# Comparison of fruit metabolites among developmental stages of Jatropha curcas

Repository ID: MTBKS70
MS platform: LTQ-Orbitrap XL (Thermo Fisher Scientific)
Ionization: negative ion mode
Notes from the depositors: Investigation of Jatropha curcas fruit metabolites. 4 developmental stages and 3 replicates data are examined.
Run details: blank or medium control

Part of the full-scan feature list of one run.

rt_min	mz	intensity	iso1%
26.55	184.061	3.0e4	-
26.55	199.168	2.3e4	-
26.58	208.054	4.8e4	-
26.58	577.430	4.5e4	-
26.58	188.732	3.6e4	-
26.58	223.045	3.5e4	-
26.61	348.092	5.8e4	-
26.61	288.945	3.6e4	-
26.64	283.954	3.3e4	-
26.70	577.326	3.9e4	-
26.70	878.332	2.8e4	-
26.73	573.067	6.1e4	-
26.73	577.301	5.9e4	-
26.73	478.058	4.7e4	-
26.73	321.173	3.5e4	-
26.76	867.291	5.3e4	-
26.76	207.056	3.7e4	-
26.79	700.208	5.7e4	-
26.82	592.048	4.3e4	-
26.82	577.334	3.9e4	-
26.85	115.003	4.3e4	-
26.85	1138.657	3.2e4	-
26.85	586.081	2.6e4	-
26.87	577.220	5.6e4	-
26.87	577.245	5.3e4	-
26.87	1100.679	4.6e4	-
26.87	188.735	3.1e4	-
26.90	792.080	2.8e4	-
26.93	220.965	5.5e4	-
26.93	577.368	5.3e4	-
26.96	577.342	6.0e4	-
26.96	577.354	4.4e4	-
26.96	964.503	3.8e4	-
26.99	577.324	5.4e4	-
26.99	577.282	5.1e4	-
26.99	412.100	4.1e4	-
26.99	242.051	3.6e4	-
26.99	184.061	2.8e4	-
27.02	446.069	2.6e4	-
27.05	222.964	2.7e4	-
27.08	577.312	5.4e4	-
27.08	577.392	4.6e4	-
27.08	1163.675	3.8e4	-
27.14	198.018	2.5e4	-
27.17	1324.648	3.3e4	-
27.17	149.045	3.2e4	-
27.20	220.966	4.2e4	-
27.23	128.035	5.4e4	-
27.23	321.173	3.1e4	-
27.26	716.223	3.3e4	-
27.26	380.128	2.6e4	-
27.29	253.056	3.2e4	-
27.32	1181.435	4.2e4	-
27.32	412.100	3.8e4	-
27.32	188.677	2.8e4	-
27.37	283.954	4.1e4	-
27.37	1138.655	2.8e4	-
27.37	188.737	2.8e4	-
27.43	218.957	4.1e4	-
27.43	115.003	4.0e4	-
27.43	124.980	3.7e4	-
27.46	1100.679	5.1e4	-
27.46	1041.635	3.6e4	-
27.49	323.125	4.5e4	-
27.49	218.966	4.3e4	-
27.49	796.344	2.5e4	-
27.52	348.091	5.8e4	-
27.52	348.109	5.0e4	-
27.52	878.331	4.7e4	-
27.52	577.436	4.4e4	-
27.52	185.001	4.0e4	-
27.52	141.019	3.2e4	-
27.52	577.486	2.8e4	-
27.55	577.455	4.7e4	-
27.55	149.045	3.8e4	-
27.58	188.708	5.5e4	-
27.58	173.045	3.0e4	-
27.61	829.316	4.9e4	-
27.64	304.099	4.2e4	-
27.67	220.966	4.7e4	-
27.67	577.479	3.0e4	-
27.70	198.021	3.4e4	-
27.73	188.708	5.5e4	-
27.76	577.467	4.1e4	-
27.82	661.388	4.2e4	-
27.85	1042.608	4.8e4	-
27.85	577.437	4.5e4	-
27.85	927.287	3.1e4	-
27.99	1162.672	4.3e4	-
27.99	577.193	4.2e4	-
27.99	321.173	3.8e4	-
27.99	1041.630	3.2e4	-
28.02	577.299	5.2e4	-
28.02	577.388	4.8e4	-
28.02	1137.655	4.3e4	-
28.02	577.373	4.2e4	-
28.02	219.845	3.8e4	-
28.05	325.183	5.0e4	-
28.05	188.677	2.5e4	-
28.08	220.967	4.6e4	-
28.11	190.928	4.9e4	-
28.11	478.058	4.7e4	-
28.11	1053.282	3.3e4	-
28.11	222.963	3.1e4	-
28.14	288.945	4.3e4	-
28.14	1181.436	4.1e4	-
28.17	124.980	2.8e4	-
28.20	304.099	4.0e4	-
28.20	184.017	3.8e4	-
28.20	198.021	3.6e4	-
28.20	147.030	2.7e4	-
28.23	267.967	4.8e4	-
28.23	829.318	4.3e4	-
28.23	223.045	4.2e4	-
28.23	577.490	3.9e4	-
28.23	1283.826	3.4e4	-
28.23	792.084	3.3e4	-
28.23	577.570	3.2e4	-
28.23	185.001	2.8e4	-
28.26	253.056	3.7e4	-
28.29	140.986	4.6e4	-
28.29	494.031	3.4e4	-
28.32	348.091	4.5e4	-
28.32	577.335	3.3e4	-
28.35	256.935	3.3e4	-
28.35	219.845	3.0e4	-
28.35	651.361	2.7e4	-
28.40	115.003	5.1e4	-
28.40	577.287	4.4e4	-
28.43	1162.674	4.2e4	-
28.43	188.681	3.1e4	-
28.49	208.054	2.8e4	-
28.52	1181.431	4.8e4	-
28.52	253.056	3.4e4	-
28.55	867.290	5.5e4	-
28.55	829.317	4.0e4	-
28.55	577.386	3.7e4	-
28.58	700.208	4.8e4	-
28.58	878.329	2.5e4	-
28.61	577.267	3.2e4	-
28.64	577.467	5.5e4	-
28.70	220.966	4.4e4	-
28.73	265.970	4.8e4	-
28.73	380.127	3.7e4	-
28.73	323.126	2.9e4	-
28.76	577.444	5.1e4	-
28.76	577.508	4.1e4	-
28.76	577.347	3.6e4	-
28.76	124.980	3.4e4	-
28.79	1053.286	3.9e4	-
28.79	149.045	3.3e4	-
28.82	577.550	4.7e4	-
28.85	577.357	5.8e4	-
28.85	720.195	4.6e4	-
28.85	577.496	4.0e4	-
28.88	1181.432	4.3e4	-
28.88	222.963	3.0e4	-
28.90	577.584	4.9e4	-
28.90	138.019	4.3e4	-
28.90	1041.605	3.5e4	-
28.93	253.056	3.8e4	-
28.93	1041.637	3.7e4	-
28.93	304.099	3.0e4	-
28.96	446.068	3.7e4	-
28.96	188.737	2.7e4	-
28.99	227.065	3.4e4	-
29.02	146.938	3.6e4	-
29.05	577.371	6.1e4	-
29.05	592.048	4.8e4	-
29.05	288.946	3.2e4	-
29.08	577.541	4.7e4	-
29.08	951.071	3.8e4	-
29.11	829.317	5.3e4	-
29.14	385.081	4.6e4	-
29.14	964.504	4.2e4	-
29.14	198.021	2.8e4	-
29.17	577.574	4.7e4	-
29.23	478.058	4.7e4	-
29.23	147.030	3.9e4	-
29.26	256.935	4.2e4	-
29.26	223.045	3.9e4	-
29.29	577.555	5.6e4	-
29.29	494.031	4.3e4	-
29.29	304.100	3.3e4	-
29.29	792.081	2.9e4	-
29.32	577.352	4.9e4	-
29.35	1324.651	3.3e4	-
29.38	218.965	5.2e4	-
29.38	188.735	2.9e4	-
29.40	348.109	4.9e4	-
29.40	149.045	4.0e4	-
29.43	577.442	3.8e4	-
29.46	188.710	5.4e4	-
29.46	728.270	4.2e4	-
29.46	720.195	3.9e4	-
29.46	1137.652	3.4e4	-
29.46	1041.635	2.7e4	-
29.49	160.842	5.8e4	-
29.49	348.089	4.8e4	-
29.49	577.460	4.5e4	-
